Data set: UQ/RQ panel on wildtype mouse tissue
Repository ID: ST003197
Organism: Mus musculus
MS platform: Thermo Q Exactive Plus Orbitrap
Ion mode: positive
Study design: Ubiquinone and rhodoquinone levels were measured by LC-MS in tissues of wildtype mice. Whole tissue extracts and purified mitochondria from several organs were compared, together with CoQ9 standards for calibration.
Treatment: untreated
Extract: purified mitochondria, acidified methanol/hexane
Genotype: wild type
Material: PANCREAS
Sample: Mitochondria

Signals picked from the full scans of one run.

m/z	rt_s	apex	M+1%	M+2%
794.715	315	2.7e4	61	-
755.684	315	2.6e4	-	-
927.770	315	2.5e4	-	-
775.563	315	2.2e4	-	-
731.520	316	3.1e4	-	-
898.759	316	2.7e4	-	-
729.533	316	2.7e4	-	-
787.476	316	2.5e4	-	-
600.613	316	5.1e4	-	-
732.541	316	4.0e4	60	-
796.522	316	3.8e4	-	-
799.643	316	3.7e4	-	-
640.658	316	2.5e4	-	-
768.678	317	3.9e4	78	-
696.652	317	3.5e4	56	-
773.621	317	3.0e4	-	-
708.688	318	2.4e4	-	-
681.667	318	2.9e4	-	-
790.614	319	2.9e4	-	-
774.433	319	2.4e4	-	-
964.705	319	2.3e4	-	-
912.748	319	2.3e4	78	-
655.600	319	5.9e4	-	-
810.578	319	5.5e4	-	-
944.741	319	4.4e4	-	-
656.614	319	2.5e4	-	-
680.657	320	5.2e4	-	-
614.486	320	3.4e4	-	-
640.675	320	3.4e4	-	-
753.512	320	3.1e4	-	-
768.550	320	3.0e4	-	-
646.617	320	2.8e4	65	-
751.528	320	2.4e4	-	-
687.399	321	2.9e4	-	-
734.699	321	2.8e4	51	-
949.690	321	2.5e4	58	-
702.663	321	2.5e4	-	-
938.292	321	2.3e4	69	70
806.761	321	2.8e4	-	-
703.663	321	2.5e4	-	-
945.738	321	2.5e4	-	-
720.676	322	2.7e4	-	-
798.691	322	2.5e4	-	-
815.673	322	2.4e4	-	-
748.711	322	2.3e4	-	-
631.551	323	7.8e4	-	-
895.710	323	3.9e4	-	-
739.513	323	3.8e4	-	-
894.695	323	3.1e4	-	-
704.517	323	3.0e4	-	-
769.548	323	2.2e4	-	-
780.632	323	4.6e4	-	-
796.651	323	4.4e4	-	-
729.560	323	3.8e4	-	-
763.602	323	3.3e4	-	-
819.598	323	2.7e4	-	-
921.725	323	2.6e4	-	-
850.774	323	2.5e4	-	-
731.590	324	2.9e4	-	-
922.718	324	2.3e4	-	-
730.573	324	7.3e4	-	-
816.607	324	3.9e4	-	-
604.613	324	3.9e4	-	-
811.589	324	3.3e4	-	-
835.571	324	3.3e4	-	-
879.598	324	3.2e4	-	-
767.531	324	3.1e4	-	-
863.611	324	2.7e4	-	-
927.759	324	2.2e4	-	-
952.708	325	6.4e4	67	-
817.470	325	6.1e4	47	-
716.552	325	3.8e4	-	-
774.445	325	3.4e4	-	-
771.679	325	2.9e4	-	-
713.442	325	2.7e4	-	-
750.714	325	2.6e4	-	-
934.872	325	2.5e4	-	-
710.500	325	2.4e4	-	-
772.672	325	2.2e4	-	-
926.768	325	2.2e4	-	-
679.458	326	6.3e4	-	-
695.441	326	6.2e4	48	-
952.714	326	5.6e4	77	-
802.488	326	5.5e4	-	-
650.418	326	5.5e4	-	-
623.379	326	4.2e4	-	-
978.723	326	4.2e4	64	64
689.613	326	4.0e4	41	-
737.705	326	2.6e4	-	-
864.779	326	2.5e4	-	-
754.562	326	4.5e4	41	-
732.558	326	4.2e4	-	-
797.521	326	2.7e4	-	-
939.770	326	2.2e4	-	-
753.569	327	7.0e4	-	-
695.703	327	4.6e4	-	-
650.873	327	4.5e4	53	-
800.496	327	2.9e4	-	-
632.853	327	2.8e4	-	-
749.548	327	2.2e4	-	-
